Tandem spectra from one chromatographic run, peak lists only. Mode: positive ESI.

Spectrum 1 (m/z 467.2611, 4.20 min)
127.0587 -- 14;
147.0845 -- 14;
161.0653 -- 16;
180.0904 -- 14;
181.0807 -- 14;
187.1036 -- 14;
207.1002 -- 16;
247.1166 -- 15;
251.1296 -- 29;
266.1516 -- 21;
293.1301 -- 22;
331.7958 -- 14;
351.1820 -- 18;
365.1923 -- 15;
407.1959 -- 18;
465.2449 -- 45;
465.2781 -- 25;
467.2637 -- 100

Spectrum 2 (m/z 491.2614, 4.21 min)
125.0966 -- 31;
163.0418 -- 25;
166.0918 -- 26;
225.1072 -- 27;
237.1134 -- 26;
249.1333 -- 26;
298.1731 -- 27;
323.1154 -- 27;
373.2773 -- 28;
375.2002 -- 29;
379.2079 -- 36;
389.2419 -- 26;
407.2440 -- 26;
433.2623 -- 31;
475.2728 -- 30;
489.2397 -- 100;
489.2828 -- 38;
491.2620 -- 87

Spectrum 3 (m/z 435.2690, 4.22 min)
86.0626 -- 9;
96.9976 -- 9;
112.0819 -- 8;
143.1075 -- 9;
183.0630 -- 8;
184.0839 -- 10;
247.1666 -- 8;
291.1383 -- 9;
299.3723 -- 8;
319.1556 -- 11;
335.1752 -- 19;
377.2413 -- 8;
399.2639 -- 11;
417.2527 -- 19;
418.2637 -- 12;
433.2293 -- 14;
433.2580 -- 28;
435.2708 -- 100

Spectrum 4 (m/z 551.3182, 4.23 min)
167.1054 -- 29;
267.1531 -- 29;
284.1296 -- 19;
316.1883 -- 26;
320.0816 -- 19;
341.1712 -- 22;
351.2188 -- 25;
365.1956 -- 30;
404.6726 -- 22;
432.1252 -- 25;
463.2685 -- 23;
486.2066 -- 20;
494.2820 -- 21;
504.7739 -- 21;
549.2311 -- 21;
549.2947 -- 64;
549.3568 -- 42;
551.3128 -- 100

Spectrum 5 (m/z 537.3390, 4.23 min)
127.1169 -- 12;
153.0561 -- 12;
180.0816 -- 13;
181.0829 -- 12;
215.1037 -- 12;
226.0956 -- 12;
233.0828 -- 12;
267.0670 -- 12;
317.2183 -- 13;
319.1908 -- 21;
456.2820 -- 16;
478.2802 -- 13;
489.7109 -- 13;
491.3048 -- 15;
519.3361 -- 15;
521.2882 -- 18;
535.3151 -- 48;
537.3357 -- 100

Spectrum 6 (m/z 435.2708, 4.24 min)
121.0647 -- 4;
127.1102 -- 4;
171.1035 -- 4;
213.1182 -- 6;
245.1402 -- 4;
292.1620 -- 4;
293.1414 -- 5;
319.1444 -- 4;
335.1809 -- 7;
401.2214 -- 8;
401.2645 -- 5;
416.2040 -- 4;
417.2628 -- 15;
419.2351 -- 4;
430.2592 -- 4;
433.2155 -- 11;
433.2531 -- 26;
435.2715 -- 100

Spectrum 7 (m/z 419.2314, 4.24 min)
111.0781 -- 22;
171.1060 -- 21;
173.0631 -- 21;
175.0880 -- 34;
189.1054 -- 25;
213.1126 -- 55;
225.1191 -- 22;
227.1294 -- 100;
231.1227 -- 39;
245.1396 -- 49;
246.1488 -- 29;
273.1110 -- 32;
329.1288 -- 21;
339.1179 -- 30;
383.2052 -- 31;
401.2192 -- 56;
402.2253 -- 27;
407.2120 -- 20

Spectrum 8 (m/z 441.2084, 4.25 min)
112.0861 -- 10;
119.0898 -- 10;
123.0836 -- 11;
141.0908 -- 10;
154.0883 -- 10;
171.0786 -- 10;
198.0688 -- 9;
225.1116 -- 10;
253.1754 -- 10;
285.1402 -- 12;
305.1581 -- 10;
308.2252 -- 11;
313.1097 -- 9;
335.1611 -- 9;
385.1931 -- 12;
423.1181 -- 10;
439.2343 -- 17;
441.2073 -- 100

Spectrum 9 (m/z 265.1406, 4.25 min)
85.1026 -- 25;
107.0712 -- 27;
125.0988 -- 23;
159.1134 -- 27;
180.0896 -- 31;
185.1319 -- 32;
207.0944 -- 32;
209.0473 -- 24;
219.0960 -- 29;
220.1132 -- 23;
226.1045 -- 23;
226.1523 -- 25;
229.0916 -- 28;
229.1277 -- 22;
235.1064 -- 24;
249.1866 -- 27;
252.0789 -- 25;
265.1413 -- 100

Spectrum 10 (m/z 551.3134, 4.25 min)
89.0593 -- 28;
102.0726 -- 20;
167.1054 -- 28;
171.1150 -- 19;
209.1249 -- 21;
212.1167 -- 19;
313.1309 -- 17;
334.0919 -- 18;
351.1786 -- 18;
460.9479 -- 20;
499.3200 -- 17;
525.3964 -- 17;
533.2897 -- 18;
534.3137 -- 20;
538.0622 -- 17;
548.3208 -- 32;
549.2988 -- 79;
551.3182 -- 100

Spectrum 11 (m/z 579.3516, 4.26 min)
139.0744 -- 19;
145.1049 -- 25;
181.0486 -- 22;
190.0863 -- 19;
197.0601 -- 19;
212.1225 -- 19;
221.1237 -- 24;
233.0594 -- 23;
267.1254 -- 20;
280.0771 -- 22;
333.1588 -- 23;
349.1989 -- 32;
363.2138 -- 22;
385.1100 -- 22;
475.2401 -- 22;
562.2142 -- 19;
577.3373 -- 70;
579.3481 -- 100

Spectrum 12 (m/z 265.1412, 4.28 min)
101.0548 -- 38;
166.0969 -- 41;
177.0505 -- 44;
178.1207 -- 42;
187.0709 -- 45;
187.0954 -- 43;
189.1321 -- 43;
191.1129 -- 48;
192.0716 -- 40;
203.9906 -- 48;
213.1312 -- 54;
221.1162 -- 40;
228.0216 -- 38;
244.1007 -- 38;
247.1325 -- 49;
249.1112 -- 48;
249.1418 -- 63;
265.1406 -- 100

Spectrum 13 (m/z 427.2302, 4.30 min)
107.0900 -- 22;
117.0943 -- 19;
125.0951 -- 28;
157.0937 -- 26;
160.1230 -- 20;
175.1468 -- 20;
215.0715 -- 23;
223.1251 -- 28;
224.1091 -- 20;
256.1193 -- 21;
257.2531 -- 24;
286.1481 -- 26;
313.1589 -- 20;
403.7013 -- 20;
425.2112 -- 49;
425.2579 -- 40;
425.3104 -- 26;
427.2285 -- 100

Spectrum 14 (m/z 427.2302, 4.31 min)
85.0641 -- 9;
110.1039 -- 9;
116.0757 -- 9;
123.0439 -- 9;
125.0955 -- 17;
131.0901 -- 9;
135.1185 -- 10;
165.1287 -- 9;
197.1355 -- 12;
211.0918 -- 17;
227.1430 -- 10;
229.1007 -- 9;
314.0004 -- 10;
340.1511 -- 9;
409.2594 -- 13;
425.2118 -- 12;
425.2582 -- 11;
427.2292 -- 100

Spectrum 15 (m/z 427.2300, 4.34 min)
85.0678 -- 6;
93.0734 -- 7;
113.0965 -- 6;
117.0931 -- 6;
125.1011 -- 6;
143.1088 -- 6;
148.1283 -- 6;
211.0966 -- 9;
213.0994 -- 7;
222.1848 -- 6;
263.1278 -- 6;
278.1044 -- 6;
389.2851 -- 7;
407.1920 -- 6;
415.2141 -- 6;
424.3131 -- 6;
425.2153 -- 9;
427.2310 -- 100

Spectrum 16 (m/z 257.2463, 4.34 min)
94.0676 -- 26;
95.0477 -- 26;
97.0701 -- 32;
101.0609 -- 45;
114.0987 -- 33;
123.0505 -- 26;
131.1038 -- 29;
153.1299 -- 26;
176.0943 -- 26;
177.0611 -- 26;
193.0620 -- 27;
201.0457 -- 39;
203.0690 -- 32;
212.1602 -- 38;
239.1658 -- 26;
241.1066 -- 32;
241.1313 -- 26;
257.2458 -- 100

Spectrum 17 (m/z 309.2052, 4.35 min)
93.0695 -- 65;
95.0496 -- 58;
99.0445 -- 72;
99.0812 -- 77;
133.0893 -- 59;
134.0957 -- 58;
136.1060 -- 62;
137.0958 -- 62;
141.0932 -- 100;
150.0946 -- 63;
153.1299 -- 74;
177.1114 -- 59;
187.1145 -- 67;
203.1483 -- 66;
209.1508 -- 68;
223.1346 -- 61;
231.1816 -- 72;
291.1945 -- 74

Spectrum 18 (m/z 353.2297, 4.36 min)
95.0884 -- 9;
96.0874 -- 10;
123.0888 -- 12;
125.1001 -- 11;
147.0801 -- 10;
165.0917 -- 11;
168.1814 -- 9;
178.1235 -- 11;
193.1560 -- 9;
213.1169 -- 11;
224.0943 -- 10;
240.1322 -- 10;
260.1149 -- 10;
319.0973 -- 9;
320.1599 -- 10;
337.2369 -- 10;
351.2130 -- 34;
353.2287 -- 100

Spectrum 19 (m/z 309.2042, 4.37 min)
91.0552 -- 28;
123.0836 -- 36;
125.1033 -- 32;
156.1111 -- 31;
163.1145 -- 34;
163.1512 -- 31;
165.1249 -- 28;
180.1137 -- 32;
192.1488 -- 44;
203.1483 -- 29;
263.1569 -- 31;
275.2046 -- 42;
289.1524 -- 29;
291.1974 -- 38;
300.1813 -- 34;
307.1548 -- 41;
307.1928 -- 74;
309.2023 -- 100

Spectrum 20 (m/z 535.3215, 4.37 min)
101.0749 -- 12;
115.0457 -- 11;
146.0933 -- 12;
215.1153 -- 11;
233.1172 -- 11;
257.1672 -- 11;
267.1551 -- 14;
276.1552 -- 18;
293.1109 -- 13;
309.1719 -- 14;
337.1514 -- 13;
373.9384 -- 11;
443.2087 -- 13;
477.2436 -- 18;
505.6632 -- 11;
515.2932 -- 15;
533.3066 -- 22;
535.3269 -- 100

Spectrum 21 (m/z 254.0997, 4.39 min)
87.0466 -- 21;
121.0695 -- 22;
143.1051 -- 26;
147.1259 -- 36;
155.1141 -- 22;
172.0968 -- 100;
172.9637 -- 20;
195.0643 -- 30;
195.1096 -- 20;
197.1132 -- 22;
197.1523 -- 27;
212.0097 -- 21;
214.1203 -- 88;
214.1542 -- 28;
230.0194 -- 22;
234.1351 -- 23;
244.0884 -- 26;
254.1015 -- 63

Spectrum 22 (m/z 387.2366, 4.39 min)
81.0746 -- 39;
93.0791 -- 38;
95.0477 -- 38;
107.0856 -- 61;
125.0966 -- 92;
139.1119 -- 37;
161.1346 -- 39;
172.0733 -- 35;
179.0400 -- 37;
197.0434 -- 35;
206.1543 -- 37;
214.1297 -- 40;
289.2234 -- 36;
333.1470 -- 40;
351.2619 -- 35;
352.2611 -- 58;
385.1815 -- 41;
387.2418 -- 100

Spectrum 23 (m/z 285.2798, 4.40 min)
99.0821 -- 41;
101.0968 -- 40;
114.0626 -- 39;
134.0681 -- 39;
140.1032 -- 36;
172.1046 -- 37;
199.0634 -- 42;
201.0972 -- 58;
224.1967 -- 39;
231.1363 -- 44;
232.1499 -- 54;
233.1111 -- 44;
242.2107 -- 41;
251.1991 -- 55;
264.1155 -- 36;
267.1505 -- 42;
277.1472 -- 37;
285.2817 -- 100

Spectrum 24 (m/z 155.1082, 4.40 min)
84.9596 -- 52;
86.0719 -- 66;
96.0991 -- 100;
99.0445 -- 72;
109.1016 -- 67;
111.0844 -- 72;
119.0871 -- 69;
136.0781 -- 47;
139.0768 -- 66;
143.1812 -- 49

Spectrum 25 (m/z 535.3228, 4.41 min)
89.0613 -- 12;
107.0836 -- 11;
199.0690 -- 11;
227.1331 -- 13;
235.1035 -- 10;
254.1000 -- 10;
275.0233 -- 10;
280.1338 -- 10;
325.2202 -- 11;
335.1907 -- 11;
390.1879 -- 14;
421.2516 -- 14;
435.2283 -- 11;
517.2818 -- 11;
517.3295 -- 13;
532.2953 -- 13;
533.3029 -- 39;
535.3190 -- 100

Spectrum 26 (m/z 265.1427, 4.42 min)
136.1222 -- 23;
144.9901 -- 19;
147.0849 -- 23;
149.1026 -- 20;
181.0166 -- 19;
181.1209 -- 20;
189.1350 -- 19;
190.1726 -- 18;
191.1004 -- 27;
194.0273 -- 25;
212.1487 -- 20;
215.0775 -- 21;
215.1154 -- 20;
232.1197 -- 25;
246.2269 -- 18;
247.0980 -- 27;
254.1063 -- 18;
265.1422 -- 100

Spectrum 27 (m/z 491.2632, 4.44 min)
107.0856 -- 30;
125.1011 -- 30;
139.1096 -- 28;
163.1144 -- 48;
201.0824 -- 33;
229.1278 -- 33;
238.1124 -- 28;
251.1281 -- 36;
251.1470 -- 27;
275.1419 -- 27;
301.1321 -- 60;
303.1646 -- 39;
376.7191 -- 28;
379.1461 -- 31;
461.2811 -- 28;
473.2539 -- 31;
489.2525 -- 74;
491.2584 -- 100

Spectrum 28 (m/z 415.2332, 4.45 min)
97.1014 -- 29;
107.0842 -- 21;
111.0865 -- 19;
171.1015 -- 29;
187.1471 -- 18;
189.1119 -- 37;
227.1298 -- 28;
228.1268 -- 26;
239.0944 -- 21;
247.1260 -- 21;
258.1244 -- 22;
289.1118 -- 21;
314.1590 -- 18;
359.0921 -- 20;
360.6987 -- 19;
405.6530 -- 20;
413.2156 -- 24;
415.2294 -- 100

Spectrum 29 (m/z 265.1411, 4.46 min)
99.0485 -- 26;
121.1079 -- 33;
123.0801 -- 23;
149.1026 -- 27;
159.1262 -- 35;
165.0967 -- 28;
179.0374 -- 25;
184.8318 -- 26;
188.0784 -- 26;
202.1069 -- 30;
204.0390 -- 38;
213.1023 -- 33;
215.0657 -- 25;
221.1607 -- 29;
229.1609 -- 36;
231.1775 -- 27;
252.1042 -- 28;
265.1433 -- 100

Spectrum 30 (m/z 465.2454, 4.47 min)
93.0734 -- 49;
101.0609 -- 48;
125.0604 -- 44;
131.0901 -- 43;
132.0569 -- 44;
145.1026 -- 44;
147.0656 -- 48;
159.0884 -- 51;
162.0634 -- 49;
172.1020 -- 43;
215.1299 -- 46;
223.1311 -- 70;
277.0677 -- 45;
291.9752 -- 49;
350.2107 -- 68;
351.1799 -- 64;
463.2599 -- 100;
465.2490 -- 57

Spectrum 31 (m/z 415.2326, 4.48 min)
95.0903 -- 10;
107.0877 -- 16;
125.0998 -- 21;
135.0828 -- 8;
141.0885 -- 10;
147.1187 -- 8;
171.1006 -- 14;
176.0495 -- 8;
189.1123 -- 10;
211.1336 -- 8;
227.1317 -- 11;
291.1809 -- 8;
355.1701 -- 8;
359.1795 -- 8;
381.2301 -- 8;
399.2800 -- 8;
400.2300 -- 8;
415.2294 -- 100

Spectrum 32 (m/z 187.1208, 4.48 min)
95.0535 -- 15;
99.0802 -- 34;
101.0609 -- 29;
108.0361 -- 3;
117.9336 -- 30;
119.9761 -- 38;
139.9997 -- 13;
147.9711 -- 25;
155.0622 -- 29;
155.8554 -- 33;
160.0930 -- 29;
163.1191 -- 22;
170.1231 -- 27;
171.1099 -- 7;
176.9660 -- 3;
179.0959 -- 36;
187.1224 -- 100

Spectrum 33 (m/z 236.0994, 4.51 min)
83.0846 -- 15;
107.0876 -- 15;
125.1000 -- 19;
126.1036 -- 18;
131.0013 -- 17;
137.1004 -- 19;
143.1075 -- 18;
151.1290 -- 21;
163.1103 -- 19;
171.0994 -- 18;
179.0453 -- 18;
192.1433 -- 16;
197.1076 -- 16;
201.1646 -- 17;
219.0666 -- 16;
227.0622 -- 22;
229.0706 -- 36;
236.0995 -- 100

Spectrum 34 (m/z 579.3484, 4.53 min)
109.0696 -- 19;
145.1050 -- 14;
235.1004 -- 15;
239.0644 -- 16;
280.1323 -- 14;
319.1530 -- 17;
335.1776 -- 20;
347.1939 -- 14;
349.1971 -- 20;
379.2030 -- 20;
461.2441 -- 14;
463.2718 -- 14;
482.7542 -- 14;
559.2709 -- 15;
561.3408 -- 23;
576.3156 -- 15;
577.3306 -- 81;
579.3476 -- 100

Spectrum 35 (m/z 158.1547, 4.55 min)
90.9795 -- 13;
97.9949 -- 15;
102.0898 -- 9;
137.0959 -- 6;
146.0645 -- 14;
158.1559 -- 100

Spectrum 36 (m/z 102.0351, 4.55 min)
79.0186 -- 28;
83.0339 -- 19;
84.0004 -- 18;
88.0243 -- 100

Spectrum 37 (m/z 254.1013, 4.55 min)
87.0467 -- 19;
92.0578 -- 16;
137.1355 -- 15;
159.0860 -- 19;
165.0918 -- 16;
172.0965 -- 100;
181.1638 -- 16;
194.0728 -- 21;
208.1287 -- 15;
209.1510 -- 16;
226.1167 -- 19;
235.1615 -- 17;
235.2195 -- 18;
237.1350 -- 19;
237.1871 -- 26;
242.0801 -- 16;
245.1084 -- 21;
254.0995 -- 66

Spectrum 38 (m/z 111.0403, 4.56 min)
77.0134 -- 74;
88.0230 -- 73;
93.0696 -- 85;
96.0076 -- 100;
99.0149 -- 59;
100.0323 -- 81;
103.0572 -- 60;
109.0033 -- 71

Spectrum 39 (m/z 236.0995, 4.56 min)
83.0194 -- 13;
83.0910 -- 25;
98.1268 -- 13;
98.9774 -- 15;
108.0919 -- 15;
125.0967 -- 18;
144.9255 -- 16;
149.1027 -- 13;
179.0295 -- 18;
183.1170 -- 13;
191.1472 -- 16;
205.0997 -- 16;
208.1172 -- 23;
212.1112 -- 19;
212.9632 -- 17;
216.0729 -- 13;
227.0613 -- 14;
236.1001 -- 100

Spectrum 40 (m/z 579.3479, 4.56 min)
99.0457 -- 11;
163.0826 -- 12;
193.0346 -- 11;
235.1036 -- 10;
251.1300 -- 10;
275.1059 -- 10;
313.1092 -- 10;
335.1805 -- 12;
345.1931 -- 10;
347.1979 -- 11;
461.2521 -- 11;
521.3129 -- 16;
544.2829 -- 12;
571.5582 -- 10;
576.3054 -- 12;
577.2628 -- 14;
577.3332 -- 66;
579.3516 -- 100

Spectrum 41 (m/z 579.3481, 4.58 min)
95.0903 -- 23;
99.0465 -- 15;
167.0926 -- 17;
184.1379 -- 14;
193.1422 -- 15;
364.2529 -- 15;
379.2133 -- 19;
381.1268 -- 14;
398.2281 -- 15;
437.2415 -- 15;
463.2625 -- 16;
465.2794 -- 17;
517.3170 -- 15;
559.3547 -- 16;
561.3777 -- 21;
562.3315 -- 15;
577.3327 -- 87;
579.3471 -- 100

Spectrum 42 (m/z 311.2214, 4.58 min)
85.0990 -- 40;
93.0734 -- 40;
109.1070 -- 44;
111.0824 -- 42;
125.0939 -- 48;
195.1005 -- 81;
213.1198 -- 54;
217.1173 -- 40;
225.0864 -- 40;
237.1012 -- 41;
261.1292 -- 45;
267.0833 -- 41;
273.1867 -- 42;
275.2014 -- 40;
292.1995 -- 56;
293.2119 -- 66;
304.1415 -- 40;
311.2193 -- 100

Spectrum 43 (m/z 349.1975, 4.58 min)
109.0634 -- 17;
151.0436 -- 18;
156.1508 -- 18;
173.1207 -- 20;
178.0917 -- 18;
197.1328 -- 18;
223.1282 -- 20;
232.0743 -- 18;
265.0987 -- 24;
274.9277 -- 21;
298.8533 -- 20;
307.0887 -- 23;
327.1519 -- 20;
333.2123 -- 19;
339.1804 -- 17;
340.1256 -- 19;
347.1827 -- 31;
349.1980 -- 100

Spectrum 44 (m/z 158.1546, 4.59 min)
87.0447 -- 5;
99.0841 -- 6;
102.0900 -- 11;
106.9951 -- 5;
113.9650 -- 7;
116.9792 -- 1;
121.1033 -- 5;
124.9988 -- 7;
136.9957 -- 8;
141.0909 -- 6;
158.1556 -- 100

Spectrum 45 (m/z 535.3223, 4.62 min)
121.1046 -- 17;
153.0931 -- 18;
167.0747 -- 18;
171.0996 -- 17;
183.1144 -- 18;
185.1159 -- 18;
207.0619 -- 17;
225.1074 -- 17;
309.1642 -- 27;
321.1320 -- 18;
335.1823 -- 23;
337.1114 -- 19;
418.2534 -- 18;
459.2811 -- 17;
465.2350 -- 17;
519.3811 -- 18;
533.3041 -- 62;
535.3230 -- 100

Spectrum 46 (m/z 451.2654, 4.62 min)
102.0968 -- 15;
123.0793 -- 21;
125.0723 -- 20;
141.8500 -- 16;
160.1132 -- 18;
165.0535 -- 19;
177.1221 -- 15;
181.1264 -- 18;
183.1019 -- 17;
237.0769 -- 16;
250.1858 -- 21;
267.1744 -- 19;
269.0722 -- 17;
335.1978 -- 17;
381.1774 -- 17;
449.2097 -- 17;
449.2495 -- 73;
451.2657 -- 100

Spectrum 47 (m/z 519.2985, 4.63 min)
164.1455 -- 39;
169.1367 -- 41;
197.1234 -- 39;
217.1408 -- 40;
221.1195 -- 41;
227.1312 -- 39;
245.1426 -- 76;
271.0782 -- 39;
277.1408 -- 64;
387.1742 -- 81;
389.0188 -- 39;
405.2264 -- 41;
483.3051 -- 52;
499.7754 -- 54;
503.3262 -- 48;
507.4981 -- 42;
517.2745 -- 57;
517.3039 -- 100

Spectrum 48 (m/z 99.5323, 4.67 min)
79.5142 -- 83;
87.0039 -- 100;
97.0270 -- 9;
97.5192 -- 21;
99.5319 -- 88

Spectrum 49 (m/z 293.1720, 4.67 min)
107.0886 -- 92;
123.0441 -- 54;
125.0544 -- 59;
137.0958 -- 53;
149.1002 -- 56;
151.1291 -- 50;
172.1024 -- 53;
183.1018 -- 100;
189.9370 -- 62;
211.1336 -- 64;
233.0626 -- 64;
233.1628 -- 64;
251.1582 -- 55;
257.1895 -- 80;
260.1759 -- 66;
272.1527 -- 70;
275.2019 -- 53;
293.1752 -- 80

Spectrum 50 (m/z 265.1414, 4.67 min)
97.0995 -- 37;
99.0465 -- 23;
108.0919 -- 24;
109.1008 -- 32;
130.9991 -- 24;
139.0838 -- 23;
151.0460 -- 29;
179.0640 -- 26;
186.2345 -- 25;
191.0399 -- 24;
205.0911 -- 24;
209.1192 -- 26;
221.0898 -- 27;
235.1248 -- 24;
244.1195 -- 37;
246.2206 -- 24;
249.0947 -- 32;
265.1420 -- 100

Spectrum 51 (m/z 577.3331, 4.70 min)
119.0850 -- 39;
150.0995 -- 25;
165.0993 -- 24;
176.0970 -- 22;
183.0992 -- 24;
189.1268 -- 22;
243.1018 -- 23;
289.1119 -- 25;
309.1964 -- 25;
330.1467 -- 23;
335.1940 -- 23;
360.1063 -- 25;
393.2185 -- 31;
465.2948 -- 29;
539.3227 -- 33;
557.3074 -- 46;
575.3145 -- 50;
577.3348 -- 100

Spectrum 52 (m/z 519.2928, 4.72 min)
113.0627 -- 17;
175.0959 -- 20;
190.1288 -- 17;
201.1641 -- 22;
267.1494 -- 27;
275.1165 -- 32;
333.1883 -- 24;
342.6674 -- 18;
349.1674 -- 18;
368.2056 -- 18;
403.2248 -- 19;
459.1232 -- 17;
481.2937 -- 25;
498.4871 -- 23;
503.4171 -- 20;
517.2859 -- 39;
517.3110 -- 48;
519.2982 -- 100

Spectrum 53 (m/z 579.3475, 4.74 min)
201.1274 -- 22;
211.1508 -- 23;
239.1842 -- 24;
267.1613 -- 27;
295.1701 -- 33;
309.1544 -- 35;
321.1643 -- 28;
325.1341 -- 22;
335.0410 -- 25;
335.2303 -- 31;
341.2115 -- 24;
353.1930 -- 22;
461.2524 -- 29;
477.2910 -- 23;
521.3006 -- 32;
569.3308 -- 25;
577.3315 -- 100;
579.3504 -- 86

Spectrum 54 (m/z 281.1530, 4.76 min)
98.1070 -- 57;
107.0518 -- 62;
107.0836 -- 54;
123.0484 -- 50;
125.0611 -- 58;
133.0687 -- 72;
143.0861 -- 70;
147.0811 -- 50;
149.0239 -- 75;
175.1143 -- 100;
193.1228 -- 56;
207.0716 -- 57;
211.0744 -- 54;
216.0552 -- 56;
223.0925 -- 49;
230.1672 -- 53;
247.2323 -- 51;
279.0966 -- 59

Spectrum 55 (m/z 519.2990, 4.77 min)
153.0561 -- 40;
172.1037 -- 49;
175.1170 -- 42;
211.1278 -- 37;
247.0979 -- 36;
262.1517 -- 37;
265.1472 -- 48;
267.1613 -- 39;
278.1862 -- 42;
278.2139 -- 51;
282.1204 -- 38;
317.1789 -- 44;
333.1734 -- 41;
342.2333 -- 37;
372.2411 -- 44;
517.2822 -- 99;
517.2984 -- 100;
517.3117 -- 63

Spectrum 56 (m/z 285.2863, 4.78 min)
93.0332 -- 9;
125.1012 -- 9;
133.0986 -- 9;
139.1144 -- 12;
177.1725 -- 9;
200.1365 -- 9;
232.1744 -- 11;
240.2316 -- 100;
241.2289 -- 11;
244.1197 -- 11;
245.1303 -- 11;
248.1775 -- 10;
248.2057 -- 11;
249.1807 -- 9;
254.1414 -- 12;
266.1375 -- 10;
273.1245 -- 13;
285.2873 -- 76

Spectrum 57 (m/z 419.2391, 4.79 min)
109.0988 -- 48;
143.1069 -- 57;
171.1002 -- 57;
174.0113 -- 48;
205.0851 -- 50;
212.1344 -- 57;
217.1497 -- 55;
229.1411 -- 60;
239.0984 -- 51;
245.1349 -- 78;
246.1553 -- 66;
287.0808 -- 56;
315.1519 -- 59;
400.2408 -- 69;
402.2253 -- 59;
403.2772 -- 100;
406.6912 -- 68;
417.2543 -- 84

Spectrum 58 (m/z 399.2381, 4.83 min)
97.1015 -- 100;
98.1070 -- 71;
139.1120 -- 60;
143.1123 -- 62;
152.1181 -- 61;
165.0917 -- 62;
173.0923 -- 61;
183.1411 -- 60;
184.0192 -- 70;
186.0745 -- 65;
211.1296 -- 60;
212.0995 -- 60;
227.1294 -- 62;
260.1759 -- 60;
321.1710 -- 62;
341.2338 -- 62;
365.6619 -- 68;
384.2224 -- 65

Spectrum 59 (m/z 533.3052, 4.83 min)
105.0668 -- 19;
147.1187 -- 18;
191.1059 -- 20;
251.1303 -- 18;
263.1182 -- 21;
265.2055 -- 19;
302.1686 -- 19;
335.2209 -- 19;
344.2185 -- 19;
349.0746 -- 19;
356.1411 -- 19;
417.2291 -- 26;
419.2452 -- 24;
490.3273 -- 19;
515.2824 -- 23;
517.3289 -- 19;
531.2913 -- 46;
533.3059 -- 100

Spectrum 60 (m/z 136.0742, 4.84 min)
94.0638 -- 19;
95.0845 -- 27;
125.0322 -- 25;
136.0742 -- 100

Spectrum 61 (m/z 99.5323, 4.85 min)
89.5102 -- 100;
97.5113 -- 100;
99.5338 -- 88

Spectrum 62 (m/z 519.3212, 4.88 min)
127.0756 -- 15;
153.0905 -- 20;
168.9893 -- 22;
184.1568 -- 21;
187.1451 -- 19;
194.1796 -- 16;
229.0812 -- 16;
235.0608 -- 15;
240.1814 -- 15;
277.1009 -- 17;
344.1557 -- 17;
391.1859 -- 17;
459.2765 -- 22;
461.2782 -- 23;
501.2828 -- 15;
501.3155 -- 18;
517.2796 -- 50;
519.3209 -- 100

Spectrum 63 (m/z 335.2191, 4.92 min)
89.0593 -- 13;
99.0801 -- 15;
119.0892 -- 12;
143.1050 -- 12;
147.1137 -- 10;
151.0947 -- 10;
172.0680 -- 9;
173.1258 -- 12;
189.0911 -- 10;
209.0730 -- 15;
239.0980 -- 11;
280.1402 -- 11;
281.1126 -- 10;
293.1429 -- 11;
318.2169 -- 12;
333.1549 -- 15;
333.2024 -- 15;
335.2207 -- 100

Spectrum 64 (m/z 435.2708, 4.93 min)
79.0556 -- 14;
111.0822 -- 14;
128.0712 -- 12;
139.0532 -- 12;
223.0965 -- 12;
247.1508 -- 13;
255.1053 -- 12;
265.1340 -- 12;
287.0163 -- 12;
291.1637 -- 11;
335.1845 -- 14;
348.7103 -- 11;
378.1516 -- 11;
397.1849 -- 11;
399.2389 -- 11;
426.6953 -- 11;
433.2549 -- 24;
435.2698 -- 100

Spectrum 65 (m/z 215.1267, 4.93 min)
111.0487 -- 95;
133.9276 -- 79;
139.0087 -- 89;
155.0447 -- 100;
155.1066 -- 55;
155.1363 -- 97;
158.0294 -- 57;
165.0762 -- 78;
173.1414 -- 76;
186.0797 -- 67;
191.0782 -- 75;
196.1012 -- 71;
198.1583 -- 68;
204.0871 -- 70;
209.0472 -- 79

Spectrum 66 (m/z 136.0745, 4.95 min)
80.0557 -- 62;
91.0572 -- 41;
93.0714 -- 33;
117.0651 -- 34;
136.0741 -- 100

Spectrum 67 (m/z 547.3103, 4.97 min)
125.0624 -- 34;
125.0936 -- 41;
143.1052 -- 41;
157.0856 -- 64;
227.1336 -- 30;
258.0702 -- 33;
355.2096 -- 39;
359.2159 -- 35;
365.2362 -- 30;
373.2589 -- 32;
401.2289 -- 40;
433.2517 -- 34;
511.4195 -- 31;
529.2972 -- 55;
530.0777 -- 30;
545.2661 -- 31;
545.3433 -- 100;
547.3154 -- 52

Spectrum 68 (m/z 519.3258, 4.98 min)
82.0874 -- 18;
95.0884 -- 21;
133.1022 -- 21;
143.1099 -- 17;
163.1155 -- 18;
168.0654 -- 24;
233.1165 -- 17;
242.0985 -- 17;
316.2825 -- 27;
345.1523 -- 17;
403.2263 -- 19;
470.3083 -- 18;
517.1993 -- 18;
517.2749 -- 58;
517.2880 -- 35;
517.3074 -- 45;
517.3170 -- 42;
519.3237 -- 100

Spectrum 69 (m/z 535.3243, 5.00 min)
107.0845 -- 22;
119.0871 -- 21;
125.0543 -- 22;
143.1066 -- 29;
159.0808 -- 27;
161.0981 -- 22;
213.1144 -- 23;
249.1476 -- 22;
251.1203 -- 38;
293.1789 -- 50;
333.2095 -- 30;
335.1794 -- 28;
339.2058 -- 22;
433.2541 -- 31;
468.2668 -- 25;
533.3101 -- 100;
533.3665 -- 35;
535.3243 -- 96

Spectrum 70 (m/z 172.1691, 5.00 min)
87.0429 -- 14;
102.0947 -- 7;
111.0467 -- 10;
114.0881 -- 14;
126.9691 -- 9;
150.0142 -- 12;
155.1077 -- 14;
172.1712 -- 100

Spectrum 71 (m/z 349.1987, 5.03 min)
95.0873 -- 44;
127.0766 -- 43;
159.0307 -- 52;
166.0867 -- 49;
195.1142 -- 49;
196.1542 -- 46;
197.0545 -- 47;
208.1371 -- 46;
209.1077 -- 48;
261.1129 -- 56;
266.1905 -- 49;
288.7097 -- 50;
303.1126 -- 47;
304.1899 -- 47;
331.2492 -- 47;
340.1694 -- 45;
347.1753 -- 67;
349.1937 -- 100

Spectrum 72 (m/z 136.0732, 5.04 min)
96.9174 -- 14;
107.0876 -- 27;
136.0749 -- 100

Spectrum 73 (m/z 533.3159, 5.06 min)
125.0994 -- 50;
183.0631 -- 24;
191.1169 -- 25;
271.1304 -- 24;
333.1927 -- 26;
373.2173 -- 45;
387.2317 -- 37;
387.8901 -- 28;
410.5003 -- 32;
415.1737 -- 29;
448.2705 -- 24;
513.2825 -- 26;
515.3196 -- 100;
515.3616 -- 31;
531.2435 -- 24;
531.2896 -- 86;
531.3268 -- 54;
533.3123 -- 71

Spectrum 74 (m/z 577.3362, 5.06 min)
125.0605 -- 18;
151.0704 -- 16;
159.1310 -- 20;
160.1181 -- 18;
279.1598 -- 24;
295.1623 -- 17;
379.1994 -- 19;
401.2161 -- 32;
415.2131 -- 18;
463.2559 -- 24;
463.4398 -- 16;
501.2651 -- 22;
557.2859 -- 24;
561.3214 -- 17;
575.3154 -- 37;
575.3380 -- 34;
575.3484 -- 41;
577.3309 -- 100

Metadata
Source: Homo sapiens
Instrument: maXis
Study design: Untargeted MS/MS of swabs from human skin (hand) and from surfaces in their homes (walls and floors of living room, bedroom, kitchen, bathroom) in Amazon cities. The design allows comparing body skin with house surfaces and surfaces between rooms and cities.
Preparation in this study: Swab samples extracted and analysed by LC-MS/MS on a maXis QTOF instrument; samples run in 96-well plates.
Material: skin of right hand
Project: Amazon skin and environmental samples
